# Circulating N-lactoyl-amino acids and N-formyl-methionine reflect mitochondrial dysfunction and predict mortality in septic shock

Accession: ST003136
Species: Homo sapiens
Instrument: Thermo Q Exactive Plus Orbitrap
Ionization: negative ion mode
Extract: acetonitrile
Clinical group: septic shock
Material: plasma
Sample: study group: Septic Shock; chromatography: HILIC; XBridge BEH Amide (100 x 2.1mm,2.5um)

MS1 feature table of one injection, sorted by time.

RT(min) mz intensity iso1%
1.45 103.957 1.0e6 -
1.45 158.871 7.5e5 -
1.45 295.228 6.4e5 17
1.45 129.056 6.1e5 -
1.45 160.868 6.0e5 -
1.45 232.993 5.5e5 -
1.45 96.960 2.8e5 -
1.45 226.068 2.6e5 -
1.45 162.866 2.3e5 -
1.45 190.982 2.0e5 -
1.45 190.051 1.8e5 -
1.45 136.017 1.6e5 -
1.45 174.987 1.2e5 -
1.45 431.317 9.4e4 -
1.47 258.044 1.2e6 10
1.47 246.992 9.0e5 -
1.47 185.155 5.0e5 -
1.47 107.038 4.6e5 -
1.47 287.950 4.1e5 -
1.47 441.205 3.8e5 -
1.47 166.051 3.7e5 -
1.47 207.012 3.5e5 -
1.47 293.213 3.3e5 -
1.47 267.197 3.2e5 -
1.47 237.124 2.7e5 -
1.47 232.561 2.6e5 -
1.47 149.905 2.5e5 -
1.47 892.608 2.5e5 -
1.47 243.992 2.4e5 -
1.47 266.009 2.3e5 -
1.47 261.007 2.1e5 -
1.47 419.208 2.0e5 -
1.47 274.039 1.8e5 -
1.47 188.010 1.8e5 -
1.47 850.596 1.7e5 55
1.47 224.039 9.2e4 -
1.49 864.576 1.3e6 47
1.49 363.084 1.2e6 15
1.49 866.591 7.8e5 50
1.49 181.124 7.5e5 -
1.49 475.195 7.4e5 22
1.49 223.109 6.3e5 -
1.49 271.228 5.6e5 -
1.49 426.298 4.4e5 28
1.49 191.119 3.9e5 -
1.49 329.176 3.8e5 -
1.49 243.197 3.4e5 -
1.49 207.114 3.2e5 -
1.49 173.987 2.4e5 -
1.49 852.613 2.3e5 -
1.49 309.171 2.0e5 -
1.49 424.282 1.7e5 -
1.49 127.051 1.7e5 -
1.49 138.028 1.6e5 -
1.49 194.132 1.5e5 -
1.49 203.002 1.3e5 -
1.49 133.992 1.2e5 -
1.49 593.479 1.1e5 -
1.49 146.926 1.0e5 -
1.49 399.176 8.1e4 -
1.51 868.607 9.5e5 48
1.51 200.039 9.0e5 -
1.51 331.192 8.6e5 23
1.51 241.181 7.8e5 14
1.51 823.561 6.5e5 41
1.51 404.208 5.9e5 20
1.51 221.155 4.1e5 -
1.51 236.106 4.0e5 -
1.51 452.314 3.9e5 22
1.51 264.091 3.5e5 -
1.51 180.067 2.9e5 -
1.51 838.561 2.8e5 61
1.51 245.093 2.6e5 -
1.51 342.204 2.5e5 -
1.51 397.179 2.4e5 -
1.51 211.047 2.4e5 -
1.51 204.070 2.3e5 -
1.51 445.333 2.3e5 34
1.51 329.153 2.1e5 -
1.51 450.298 2.1e5 -
1.51 826.597 1.9e5 -
1.51 93.401 1.7e5 -
1.51 149.134 1.6e5 -
1.51 225.113 1.4e5 -
1.51 220.147 1.2e5 -
1.51 119.976 8.7e4 -
1.53 231.076 1.1e6 -
1.53 127.028 6.1e5 -
1.53 157.087 6.1e5 -
1.53 239.165 5.2e5 -
1.53 152.986 4.5e5 -
1.53 291.996 4.1e5 -
1.53 171.055 3.2e5 -
1.53 96.033 3.1e5 -
1.53 746.513 3.0e5 -
1.53 132.868 2.8e5 -
1.53 162.020 2.3e5 -
1.53 364.188 2.3e5 -
1.53 748.529 2.0e5 -
1.53 354.204 1.9e5 -
